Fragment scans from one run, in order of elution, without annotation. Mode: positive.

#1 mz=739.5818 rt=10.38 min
m/z | 217.1193 | 234.1474 | 244.1318 | 246.1564 | 262.1436 | 263.1400 | 272.1270 | 280.1545 | 288.1216 | 290.1381 | 291.1372 | 306.1335 | 308.1491 | 309.1534 | 310.1533 | 324.1366 | 326.1641 | 599.5018
height | 0.02 | 0.04 | 0.11 | 0.02 | 0.13 | 0.02 | 0.03 | 0.10 | 0.05 | 0.10 | 0.03 | 0.05 | 1.00 | 0.18 | 0.03 | 0.02 | 0.07 | 0.04

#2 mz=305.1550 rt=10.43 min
m/z | 174.1614 | 177.1029 | 215.0494 | 215.8957 | 217.8806 | 305.1539
height | 0.10 | 0.13 | 0.12 | 0.15 | 0.17 | 1.00

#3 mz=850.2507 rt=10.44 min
m/z | 223.0625 | 224.0646 | 225.0441 | 239.0960 | 266.9998 | 281.0498 | 285.0104 | 286.0121 | 287.0087 | 297.0811 | 299.0612 | 300.0629 | 301.0614 | 341.0163 | 342.0141 | 343.0057 | 355.0693 | 356.0696 | 357.0682 | 358.0714 | 359.0278 | 360.0290 | 361.0270 | 371.1002 | 372.1031 | 373.0858 | 374.0954 | 415.0380 | 416.0356 | 429.0874 | 430.0908 | 431.0862 | 445.1248 | 446.1175 | 807.9983 | 846.6450
height | 0.11 | 0.03 | 0.14 | 0.04 | 0.05 | 0.11 | 0.13 | 0.06 | 0.03 | 0.08 | 0.39 | 0.08 | 0.05 | 0.11 | 0.04 | 0.03 | 1.00 | 0.31 | 0.19 | 0.03 | 0.44 | 0.07 | 0.06 | 0.23 | 0.06 | 0.11 | 0.04 | 0.06 | 0.04 | 0.30 | 0.13 | 0.06 | 0.04 | 0.03 | 0.04 | 0.05

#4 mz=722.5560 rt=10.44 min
m/z | 182.0741 | 218.1609 | 234.1508 | 235.1529 | 235.1700 | 241.1895 | 244.1339 | 258.1205 | 262.1423 | 263.1444 | 267.1752 | 279.1139 | 280.1516 | 282.2752 | 290.1352 | 294.1337 | 296.2276 | 308.1510 | 309.1487 | 315.3052 | 321.0648 | 382.2246 | 389.2123 | 407.2903 | 452.3258 | 470.3362 | 487.3551 | 551.3307 | 603.4090 | 621.4775 | 626.5132 | 661.4771 | 707.1855 | 719.4943 | 719.5700 | 719.7543
height | 0.16 | 0.20 | 0.15 | 0.17 | 0.20 | 0.38 | 0.16 | 0.15 | 0.40 | 0.44 | 0.19 | 0.18 | 0.38 | 0.19 | 0.22 | 0.14 | 0.17 | 1.00 | 0.27 | 0.23 | 0.14 | 0.18 | 0.15 | 0.15 | 0.15 | 0.16 | 0.15 | 0.26 | 0.16 | 0.15 | 0.14 | 0.16 | 0.18 | 0.21 | 0.15 | 0.16

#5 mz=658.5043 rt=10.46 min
m/z | 193.1184 | 197.0835 | 219.1434 | 225.0765 | 227.0876 | 233.2012 | 236.1284 | 261.1808 | 264.1162 | 283.1340 | 297.2019 | 306.1385 | 308.1366 | 322.1178 | 327.1917 | 335.2430 | 370.2413 | 377.3262 | 380.3179 | 389.2592 | 398.3321 | 414.2246 | 427.9922 | 429.3782 | 432.2243 | 434.2408 | 542.5115 | 544.3570 | 545.3625 | 546.3756 | 547.3810 | 548.3878 | 549.3300 | 656.4865 | 656.6285 | 658.5024
height | 0.02 | 0.03 | 0.03 | 0.06 | 0.03 | 0.03 | 0.04 | 0.05 | 0.03 | 0.03 | 0.05 | 0.02 | 0.03 | 0.02 | 0.02 | 0.02 | 0.04 | 0.03 | 0.02 | 0.02 | 0.02 | 0.02 | 0.02 | 0.03 | 0.07 | 0.04 | 0.03 | 0.16 | 0.07 | 0.37 | 0.17 | 0.04 | 0.04 | 0.49 | 0.03 | 1.00

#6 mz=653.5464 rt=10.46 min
m/z | 181.1266 | 189.0874 | 190.0905 | 190.1228 | 191.1110 | 192.1400 | 197.0751 | 210.1225 | 216.1049 | 218.1180 | 220.1010 | 220.1214 | 221.1026 | 225.0764 | 234.1140 | 235.1158 | 236.1284 | 261.2239 | 262.1078 | 263.1112 | 264.1235 | 265.1259 | 270.2222 | 278.2503 | 280.1189 | 282.1329 | 283.1379 | 293.2324 | 300.2218 | 306.2382 | 380.3100 | 428.2755 | 432.2317 | 544.3611 | 590.4427 | 607.3224
height | 0.03 | 0.03 | 0.03 | 0.06 | 0.06 | 0.11 | 0.03 | 0.03 | 0.14 | 0.06 | 0.09 | 0.06 | 0.08 | 0.04 | 0.09 | 0.03 | 0.10 | 0.05 | 0.56 | 0.08 | 1.00 | 0.11 | 0.03 | 0.05 | 0.21 | 0.15 | 0.06 | 0.03 | 0.03 | 0.03 | 0.04 | 0.03 | 0.08 | 0.12 | 0.03 | 0.04

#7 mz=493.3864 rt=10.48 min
m/z | 218.0730 | 219.1338 | 234.1572 | 269.1351 | 270.1485 | 271.1370 | 279.2364 | 363.1750 | 381.2608 | 382.2618 | 383.2611 | 394.3656 | 399.2464 | 405.3650 | 419.0060 | 435.3695 | 459.8112 | 483.4552 | 491.3898 | 491.4395 | 493.3858
height | 0.03 | 0.02 | 0.02 | 0.21 | 0.03 | 0.03 | 0.04 | 0.07 | 1.00 | 0.20 | 0.03 | 0.02 | 0.02 | 0.03 | 0.03 | 0.03 | 0.04 | 0.04 | 0.03 | 0.03 | 0.84

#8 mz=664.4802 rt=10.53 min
m/z | 209.0841 | 246.2284 | 249.1067 | 267.1532 | 280.1954 | 300.2939 | 311.1237 | 348.2495 | 383.1526 | 389.2130 | 392.4174 | 410.2795 | 421.0275 | 435.4311 | 440.2222 | 451.3279 | 482.3942 | 491.3763 | 496.2655 | 517.4402 | 550.3212 | 551.2968 | 551.3337 | 551.3644 | 552.3404 | 553.3618 | 564.5135 | 597.9088 | 603.4566 | 604.4658 | 609.2570 | 650.6485 | 660.5194 | 661.4606 | 662.4937 | 664.4836
height | 0.20 | 0.21 | 0.20 | 0.28 | 0.27 | 0.31 | 0.21 | 0.20 | 0.34 | 0.20 | 0.25 | 0.22 | 0.21 | 0.22 | 0.20 | 0.21 | 0.27 | 0.21 | 0.29 | 0.21 | 0.34 | 0.33 | 0.42 | 0.42 | 0.34 | 0.23 | 0.41 | 0.20 | 0.27 | 0.43 | 0.23 | 0.25 | 0.36 | 1.00 | 0.36 | 0.92

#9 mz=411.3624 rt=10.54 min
m/z | 175.1109 | 177.1611 | 183.1146 | 184.1204 | 201.1257 | 205.1926 | 214.1316 | 235.2449 | 239.2845 | 253.1955 | 254.2008 | 257.1887 | 271.2062 | 271.9561 | 272.2482 | 275.2750 | 276.2803 | 277.2837 | 279.2379 | 289.3007 | 301.0148 | 315.3083 | 321.0016 | 354.3334 | 393.3377 | 394.3524 | 395.3505 | 409.3162 | 411.3643
height | 0.13 | 0.06 | 0.06 | 0.07 | 0.09 | 0.17 | 0.08 | 0.05 | 0.03 | 0.06 | 0.05 | 0.05 | 0.07 | 0.06 | 0.04 | 0.25 | 0.08 | 0.06 | 0.04 | 0.09 | 0.05 | 0.15 | 0.03 | 0.06 | 0.10 | 0.06 | 0.05 | 0.08 | 1.00

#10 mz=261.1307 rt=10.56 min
m/z | 204.1040 | 223.0224 | 258.9190 | 259.1127 | 261.1310
height | 0.11 | 0.11 | 0.04 | 0.10 | 1.00

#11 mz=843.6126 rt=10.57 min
m/z | 217.1063 | 233.1281 | 249.2411 | 281.1035 | 291.1248 | 323.1657 | 323.2982 | 335.1115 | 339.1046 | 346.1640 | 369.1605 | 394.1555 | 394.2567 | 395.1782 | 405.0172 | 436.3071 | 462.2366 | 493.3451 | 547.4093 | 551.4062 | 593.2841 | 621.4595 | 644.6006 | 715.4970 | 731.5101 | 751.5805 | 761.8813 | 762.5910 | 782.4680 | 783.5804 | 784.5871 | 786.6022 | 817.6350 | 822.6329 | 841.5663 | 843.6080
height | 0.15 | 0.06 | 0.06 | 0.07 | 0.06 | 0.07 | 0.08 | 0.08 | 0.09 | 0.11 | 0.08 | 0.06 | 0.07 | 0.06 | 0.06 | 0.08 | 0.05 | 0.05 | 0.08 | 0.05 | 0.08 | 0.07 | 0.06 | 0.06 | 0.06 | 0.07 | 0.06 | 0.05 | 0.08 | 0.12 | 0.12 | 0.07 | 0.06 | 0.05 | 0.07 | 1.00

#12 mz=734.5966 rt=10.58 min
m/z | 177.0879 | 177.1685 | 181.0553 | 199.1515 | 209.0848 | 237.1145 | 255.1477 | 255.2167 | 260.1232 | 265.1217 | 265.1773 | 271.1948 | 274.1944 | 288.1187 | 317.1971 | 320.2142 | 327.2312 | 329.2503 | 337.2383 | 345.1801 | 353.2642 | 355.2417 | 357.2580 | 381.1716 | 391.2527 | 475.4042 | 480.3619 | 493.3878 | 495.2709 | 551.3274 | 577.6033 | 592.4250 | 617.5620 | 718.4934 | 731.4115 | 732.5881
height | 0.29 | 0.12 | 0.14 | 0.08 | 0.13 | 0.09 | 0.13 | 0.12 | 0.09 | 0.10 | 0.37 | 0.13 | 0.13 | 0.11 | 0.15 | 0.13 | 0.22 | 0.17 | 0.19 | 1.00 | 0.11 | 0.11 | 0.09 | 0.11 | 0.10 | 0.09 | 0.16 | 0.09 | 0.16 | 0.10 | 0.09 | 0.12 | 0.15 | 0.09 | 0.09 | 0.09

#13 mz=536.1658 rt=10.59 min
m/z | 221.0845 | 223.0617 | 225.0433 | 237.1484 | 239.0940 | 281.0528 | 282.0522 | 282.0973 | 282.2820 | 283.0355 | 283.2758 | 284.0308 | 284.3299 | 299.0632 | 299.3029 | 300.0626 | 301.0512 | 302.0708 | 310.1076 | 326.9642 | 327.9674 | 328.9713 | 341.0204 | 342.0261 | 344.9763 | 345.9822 | 354.2732 | 356.0611 | 359.0311 | 360.0203 | 399.1225 | 415.0388 | 416.0324 | 420.1630 | 475.3990 | 534.4409
height | 0.10 | 0.05 | 0.09 | 0.04 | 0.18 | 0.50 | 0.06 | 0.04 | 0.16 | 0.13 | 0.04 | 0.09 | 0.04 | 1.00 | 0.06 | 0.38 | 0.16 | 0.04 | 0.04 | 0.05 | 0.05 | 0.06 | 0.10 | 0.07 | 0.30 | 0.10 | 0.04 | 0.05 | 0.11 | 0.07 | 0.04 | 0.25 | 0.05 | 0.04 | 0.05 | 0.04

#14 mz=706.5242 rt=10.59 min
m/z | 177.0869 | 219.0802 | 223.0626 | 226.2082 | 229.1173 | 258.2260 | 262.0969 | 265.1740 | 334.1592 | 336.2159 | 337.2329 | 359.0341 | 360.0245 | 377.3177 | 377.3676 | 392.2877 | 408.1929 | 438.2825 | 449.3391 | 482.2738 | 492.3353 | 497.3856 | 521.4477 | 548.3950 | 549.4012 | 550.4058 | 594.4016 | 594.4632 | 604.4617 | 606.4891 | 627.9171 | 642.4888 | 649.4880 | 655.4507 | 704.6152 | 706.5287
height | 0.14 | 0.09 | 0.09 | 0.08 | 0.09 | 0.11 | 0.08 | 0.12 | 0.10 | 0.08 | 0.19 | 0.22 | 0.14 | 0.43 | 0.08 | 0.08 | 0.13 | 0.08 | 0.09 | 0.11 | 0.10 | 0.12 | 0.10 | 0.10 | 0.12 | 0.16 | 0.28 | 0.08 | 0.14 | 0.08 | 0.11 | 0.10 | 0.13 | 0.08 | 0.08 | 1.00

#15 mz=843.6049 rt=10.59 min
m/z | 217.1037 | 225.0913 | 231.0162 | 265.0011 | 281.2462 | 289.1316 | 300.2017 | 307.2924 | 318.1765 | 325.2922 | 346.1631 | 347.2587 | 364.1753 | 367.0797 | 417.2701 | 420.2847 | 430.3829 | 461.3141 | 499.3506 | 508.2026 | 509.1202 | 532.1747 | 533.2618 | 564.1927 | 573.4875 | 593.2815 | 713.4166 | 713.5378 | 761.6079 | 762.5005 | 762.5916 | 783.5894 | 784.5941 | 840.5868 | 840.9421 | 843.6108
height | 0.06 | 0.05 | 0.09 | 0.06 | 0.06 | 0.07 | 0.07 | 0.08 | 0.06 | 0.08 | 0.05 | 0.06 | 0.05 | 0.08 | 0.06 | 0.07 | 0.06 | 0.06 | 0.05 | 0.06 | 0.06 | 0.06 | 0.06 | 0.06 | 0.13 | 0.09 | 0.05 | 0.06 | 0.12 | 0.08 | 0.09 | 0.41 | 0.22 | 0.06 | 0.05 | 1.00

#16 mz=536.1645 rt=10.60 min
m/z | 207.0313 | 208.0372 | 216.0264 | 225.0423 | 239.0578 | 243.1047 | 266.9961 | 267.9998 | 281.0541 | 281.2896 | 282.0560 | 282.2758 | 283.0202 | 283.0453 | 284.2792 | 299.0625 | 299.3077 | 300.0589 | 301.0414 | 301.0640 | 302.0534 | 307.1104 | 326.9677 | 327.9701 | 341.0104 | 344.9794 | 345.9810 | 359.0289 | 360.0188 | 399.0088 | 415.0325 | 416.0325 | 416.3865 | 417.0285 | 418.0219 | 473.4260
height | 0.05 | 0.05 | 0.04 | 0.15 | 0.06 | 0.06 | 0.09 | 0.06 | 0.13 | 0.05 | 0.09 | 0.17 | 0.04 | 0.06 | 0.04 | 1.00 | 0.04 | 0.22 | 0.04 | 0.09 | 0.07 | 0.04 | 0.13 | 0.06 | 0.06 | 0.17 | 0.15 | 0.22 | 0.05 | 0.04 | 0.18 | 0.11 | 0.04 | 0.05 | 0.06 | 0.06

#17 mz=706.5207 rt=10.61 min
m/z | 177.0859 | 191.0846 | 193.1230 | 216.1421 | 225.0491 | 265.1761 | 266.1808 | 266.2061 | 279.2452 | 281.2107 | 299.0643 | 312.3010 | 337.2376 | 338.2325 | 339.2444 | 356.0612 | 363.2186 | 373.0795 | 375.2975 | 377.3183 | 395.8338 | 401.2627 | 436.2744 | 448.3398 | 520.3243 | 548.3924 | 550.4061 | 551.3221 | 551.4292 | 570.3820 | 576.3883 | 581.4497 | 604.5453 | 649.4670 | 704.6340 | 706.5250
height | 0.64 | 0.11 | 0.27 | 0.12 | 0.12 | 0.58 | 0.12 | 0.11 | 0.18 | 0.16 | 0.13 | 0.11 | 1.00 | 0.15 | 0.16 | 0.11 | 0.15 | 0.11 | 0.12 | 0.32 | 0.11 | 0.12 | 0.23 | 0.14 | 0.11 | 0.13 | 0.26 | 0.11 | 0.17 | 0.12 | 0.12 | 0.11 | 0.11 | 0.11 | 0.18 | 0.65

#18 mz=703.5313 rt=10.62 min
m/z | 177.0892 | 178.0909 | 193.1184 | 241.1510 | 255.1147 | 265.1776 | 266.1746 | 285.1687 | 300.1917 | 322.2765 | 337.2308 | 339.2498 | 353.2614 | 355.0638 | 356.0670 | 359.0436 | 361.0271 | 380.2011 | 392.2838 | 425.3215 | 439.2992 | 445.3504 | 448.3676 | 497.3781 | 508.4249 | 536.4191 | 550.4088 | 572.4070 | 594.4005 | 603.5145 | 613.4419 | 641.5065 | 649.5127 | 664.5284 | 668.5670 | 701.6588
height | 1.00 | 0.10 | 0.38 | 0.10 | 0.15 | 0.79 | 0.29 | 0.10 | 0.11 | 0.10 | 0.47 | 0.10 | 0.15 | 0.19 | 0.09 | 0.23 | 0.09 | 0.11 | 0.10 | 0.31 | 0.08 | 0.11 | 0.17 | 0.34 | 0.11 | 0.10 | 0.20 | 0.11 | 0.25 | 0.13 | 0.08 | 0.09 | 0.09 | 0.13 | 0.11 | 0.09

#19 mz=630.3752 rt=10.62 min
m/z | 225.0451 | 235.0622 | 257.1375 | 257.2771 | 259.1305 | 268.9839 | 273.2170 | 282.0509 | 286.0034 | 299.0643 | 305.0210 | 313.2751 | 319.2246 | 332.1549 | 344.0055 | 355.0624 | 356.0534 | 375.2665 | 395.2279 | 398.0719 | 429.0995 | 497.2630 | 563.4957 | 571.3222 | 592.4916 | 627.4594 | 627.5814 | 628.4396 | 630.3734
height | 0.17 | 0.12 | 0.16 | 0.17 | 0.24 | 0.24 | 0.21 | 0.18 | 0.16 | 0.17 | 0.19 | 0.13 | 0.12 | 0.13 | 0.18 | 0.07 | 0.12 | 0.15 | 0.12 | 0.09 | 0.10 | 0.12 | 0.07 | 0.11 | 0.07 | 0.07 | 0.18 | 0.29 | 1.00

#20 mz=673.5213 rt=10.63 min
m/z | 177.0879 | 177.1448 | 178.0883 | 179.1289 | 193.1191 | 194.1244 | 206.1562 | 207.1380 | 211.2027 | 235.1683 | 246.1482 | 249.1093 | 249.1501 | 253.1257 | 265.1748 | 266.1727 | 281.1803 | 318.3002 | 337.2354 | 338.2390 | 353.2716 | 359.3544 | 390.9577 | 391.2042 | 425.3124 | 496.2673 | 497.3776 | 515.4730 | 537.2701 | 554.9862 | 629.3822 | 670.4263 | 670.5131 | 670.7027 | 671.4959 | 673.5222
height | 0.97 | 0.08 | 0.10 | 0.06 | 0.55 | 0.06 | 0.07 | 0.05 | 0.06 | 0.06 | 0.06 | 0.07 | 0.08 | 0.06 | 0.36 | 0.11 | 0.10 | 0.06 | 1.00 | 0.27 | 0.06 | 0.07 | 0.06 | 0.07 | 0.14 | 0.06 | 0.41 | 0.05 | 0.08 | 0.05 | 0.14 | 0.08 | 0.09 | 0.05 | 0.05 | 0.17

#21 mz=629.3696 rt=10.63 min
m/z | 171.1490 | 175.1567 | 183.0373 | 193.0820 | 223.0658 | 243.0692 | 245.2296 | 258.1144 | 259.2249 | 265.1899 | 273.1087 | 287.0176 | 295.2683 | 299.0774 | 300.0609 | 301.0543 | 321.0512 | 353.2621 | 355.0848 | 356.0741 | 359.0092 | 403.2186 | 439.1898 | 474.3698 | 484.3392 | 498.2924 | 504.4123 | 522.3130 | 552.3268 | 570.3785 | 591.4990 | 611.4546 | 626.4612 | 626.5688 | 627.4889 | 629.3665
height | 0.12 | 0.08 | 0.09 | 0.11 | 0.13 | 0.12 | 0.12 | 0.09 | 0.09 | 0.13 | 0.14 | 0.17 | 0.07 | 0.11 | 0.09 | 0.08 | 0.09 | 0.11 | 0.13 | 0.20 | 0.09 | 0.07 | 0.15 | 0.08 | 0.08 | 0.14 | 0.13 | 0.09 | 0.07 | 0.08 | 0.18 | 0.10 | 0.08 | 0.14 | 0.09 | 1.00

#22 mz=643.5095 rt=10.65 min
m/z | 177.0479 | 177.0877 | 178.0879 | 193.1177 | 194.1182 | 209.1445 | 210.1581 | 237.0760 | 239.1660 | 241.1250 | 249.0595 | 255.1176 | 259.2016 | 265.1767 | 279.2148 | 313.1086 | 329.1726 | 337.2340 | 338.2406 | 339.2426 | 346.0097 | 351.2491 | 352.2427 | 353.2726 | 366.1929 | 435.3208 | 459.2766 | 497.3833 | 498.3781 | 512.2593 | 513.2845 | 570.3347 | 585.3521 | 603.5326 | 626.3859 | 641.3595
height | 0.07 | 0.95 | 0.17 | 0.99 | 0.10 | 0.08 | 0.11 | 0.07 | 0.06 | 0.07 | 0.07 | 0.07 | 0.08 | 0.12 | 0.08 | 0.07 | 0.12 | 1.00 | 0.24 | 0.07 | 0.09 | 0.07 | 0.14 | 0.15 | 0.08 | 0.08 | 0.10 | 0.47 | 0.23 | 0.07 | 0.11 | 0.07 | 0.08 | 0.10 | 0.07 | 0.06

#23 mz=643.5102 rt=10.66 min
m/z | 170.0402 | 177.0891 | 178.0869 | 179.0812 | 179.1011 | 189.1374 | 193.1203 | 194.1245 | 213.0809 | 236.1042 | 236.1620 | 237.0750 | 259.1258 | 263.1953 | 265.1782 | 337.2368 | 338.2360 | 338.2859 | 353.2556 | 354.2826 | 355.2467 | 365.1887 | 408.0923 | 497.3783 | 497.8056 | 498.3806 | 507.4509 | 513.2604 | 531.4820 | 532.2724 | 582.4304 | 595.2867 | 640.6826 | 641.4985 | 641.5362 | 641.5839
height | 0.03 | 0.70 | 0.10 | 0.04 | 0.05 | 0.03 | 0.46 | 0.03 | 0.03 | 0.04 | 0.03 | 0.03 | 0.03 | 0.04 | 0.10 | 1.00 | 0.13 | 0.04 | 0.09 | 0.09 | 0.03 | 0.04 | 0.04 | 0.44 | 0.03 | 0.15 | 0.04 | 0.03 | 0.04 | 0.04 | 0.03 | 0.03 | 0.05 | 0.04 | 0.03 | 0.05

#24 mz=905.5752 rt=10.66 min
m/z | 192.1832 | 221.0794 | 281.0543 | 305.9695 | 425.3067 | 429.3586 | 453.3219 | 499.3741 | 515.2678 | 533.2535 | 542.4320 | 548.2262 | 567.2567 | 593.2799 | 594.2875 | 597.4675 | 599.2953 | 608.2439 | 625.2665 | 626.2748 | 627.2776 | 628.2801 | 629.2872 | 635.2689 | 765.9348 | 824.5345 | 842.5033 | 846.5557 | 871.5574 | 878.5972 | 884.5574 | 901.5806 | 902.0994 | 902.5856 | 903.5627 | 905.5794
height | 0.02 | 0.03 | 0.02 | 0.02 | 0.03 | 0.02 | 0.02 | 0.02 | 0.03 | 0.06 | 0.02 | 0.02 | 0.08 | 0.03 | 0.04 | 0.02 | 0.02 | 0.03 | 0.04 | 0.15 | 0.51 | 0.16 | 0.03 | 0.03 | 0.03 | 0.03 | 0.02 | 0.03 | 0.02 | 0.02 | 0.03 | 0.04 | 0.09 | 0.04 | 0.10 | 1.00

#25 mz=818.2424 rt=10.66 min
m/z | 203.1224 | 221.0848 | 234.1546 | 242.0928 | 266.0798 | 299.0597 | 389.1945 | 400.9756 | 415.0364 | 445.2629 | 460.9531 | 478.9571 | 521.3562 | 534.9662 | 535.9655 | 536.2679 | 536.9633 | 537.2772 | 537.9570 | 538.9526 | 539.1332 | 547.4193 | 550.0282 | 562.2031 | 579.0193 | 606.4637 | 639.1244 | 670.5259 | 711.1158 | 711.1644 | 762.5849 | 763.5208 | 798.5422 | 814.5966 | 815.7047 | 816.5968
height | 0.16 | 0.15 | 0.13 | 0.13 | 0.17 | 0.18 | 0.16 | 0.13 | 0.12 | 0.20 | 0.15 | 0.33 | 0.13 | 1.00 | 0.59 | 0.30 | 0.39 | 0.12 | 0.15 | 0.15 | 0.13 | 0.12 | 0.16 | 0.16 | 0.16 | 0.15 | 0.13 | 0.14 | 0.16 | 0.14 | 0.15 | 0.13 | 0.13 | 0.25 | 0.15 | 0.21

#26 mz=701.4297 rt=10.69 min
m/z | 191.1699 | 197.2265 | 207.2118 | 219.1046 | 229.1944 | 264.2396 | 268.9737 | 279.2315 | 281.0114 | 299.0606 | 303.0143 | 347.3771 | 355.0703 | 356.0731 | 357.0631 | 359.0224 | 362.2732 | 375.3344 | 387.2307 | 395.3304 | 407.3234 | 422.2187 | 423.2943 | 434.4841 | 534.2424 | 562.3803 | 568.3229 | 589.5392 | 600.5527 | 624.3890 | 625.4013 | 627.3958 | 663.5141 | 665.5513 | 699.5907 | 701.4304
height | 0.06 | 0.05 | 0.05 | 0.05 | 0.04 | 0.04 | 0.04 | 0.05 | 0.05 | 0.04 | 0.04 | 0.05 | 0.17 | 0.08 | 0.05 | 0.05 | 0.04 | 0.06 | 0.05 | 0.05 | 0.05 | 0.05 | 0.05 | 0.06 | 0.05 | 0.04 | 0.11 | 0.05 | 0.05 | 0.08 | 0.04 | 0.05 | 0.04 | 0.04 | 0.09 | 1.00

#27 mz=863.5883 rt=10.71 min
m/z | 210.1475 | 221.1416 | 235.0946 | 290.1461 | 296.2582 | 307.2705 | 312.1110 | 339.2849 | 344.1927 | 368.1677 | 384.2645 | 387.2422 | 445.3426 | 447.2035 | 477.2842 | 503.2406 | 546.1658 | 580.2672 | 629.4661 | 648.4543 | 677.5155 | 679.6017 | 681.6017 | 694.1724 | 701.5841 | 765.5255 | 794.5789 | 801.5300 | 804.5499 | 821.5676 | 831.4248 | 860.1941 | 860.7131 | 861.5631 | 861.7049 | 863.5887
height | 0.08 | 0.07 | 0.10 | 0.08 | 0.07 | 0.09 | 0.07 | 0.10 | 0.06 | 0.09 | 0.07 | 0.06 | 0.07 | 0.06 | 0.06 | 0.06 | 0.08 | 0.07 | 0.07 | 0.06 | 0.09 | 0.19 | 0.09 | 0.07 | 0.11 | 0.08 | 0.06 | 0.06 | 0.08 | 0.07 | 0.06 | 0.11 | 0.08 | 0.12 | 0.10 | 1.00

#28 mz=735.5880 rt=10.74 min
m/z | 215.1767 | 230.1282 | 237.0944 | 251.1396 | 269.1478 | 279.1378 | 280.2417 | 285.1179 | 321.2818 | 335.2649 | 348.2340 | 363.1981 | 391.2587 | 392.2653 | 393.2643 | 394.3316 | 409.2756 | 410.2863 | 429.2495 | 474.3075 | 474.3809 | 475.3781 | 479.2627 | 490.4138 | 493.4096 | 494.3935 | 521.3909 | 522.3975 | 569.3488 | 651.5339 | 720.6041 | 732.4052 | 733.4218 | 733.4517 | 733.5460 | 735.5887
height | 0.05 | 0.06 | 0.03 | 0.05 | 0.05 | 0.15 | 0.04 | 0.05 | 0.04 | 0.06 | 0.04 | 0.03 | 1.00 | 0.16 | 0.08 | 0.06 | 0.21 | 0.04 | 0.05 | 0.04 | 0.06 | 0.03 | 0.06 | 0.04 | 0.05 | 0.03 | 0.13 | 0.05 | 0.05 | 0.11 | 0.05 | 0.08 | 0.06 | 0.07 | 0.03 | 0.16

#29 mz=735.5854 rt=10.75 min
m/z | 189.1683 | 207.1040 | 279.1313 | 314.1481 | 381.2709 | 382.2722 | 384.8394 | 391.2559 | 392.2566 | 394.9893 | 399.7359 | 409.2699 | 410.2684 | 427.2785 | 466.3354 | 493.4008 | 494.4018 | 519.3192 | 521.3900 | 522.3932 | 523.4054 | 532.3869 | 539.4016 | 567.3174 | 569.2971 | 569.3394 | 621.5369 | 623.4603 | 651.5289 | 652.5304 | 682.6881 | 732.4172 | 733.4244 | 735.5820
height | 0.05 | 0.05 | 0.25 | 0.04 | 0.08 | 0.08 | 0.08 | 1.00 | 0.23 | 0.03 | 0.06 | 0.11 | 0.06 | 0.06 | 0.05 | 0.13 | 0.07 | 0.05 | 0.39 | 0.12 | 0.11 | 0.05 | 0.13 | 0.05 | 0.04 | 0.08 | 0.06 | 0.14 | 0.25 | 0.07 | 0.04 | 0.37 | 0.08 | 0.20

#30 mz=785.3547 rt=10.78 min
m/z | 179.1452 | 184.0668 | 219.1695 | 263.0822 | 349.1960 | 396.2039 | 415.1704 | 433.2753 | 457.1799 | 471.2341 | 563.2234 | 586.4691 | 619.3007 | 620.2914 | 683.5468 | 726.5128 | 782.1870 | 783.5963
height | 0.18 | 0.15 | 0.05 | 0.09 | 0.31 | 0.07 | 0.10 | 0.12 | 0.18 | 0.08 | 1.00 | 0.21 | 0.15 | 0.14 | 0.13 | 0.13 | 0.12 | 0.11

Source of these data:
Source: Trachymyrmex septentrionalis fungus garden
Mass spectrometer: maXis
Extract: dichloromethane/methanol
Material: fungus garden
Method: C18 reversed phase, ESI, maXis Q-TOF
Dataset: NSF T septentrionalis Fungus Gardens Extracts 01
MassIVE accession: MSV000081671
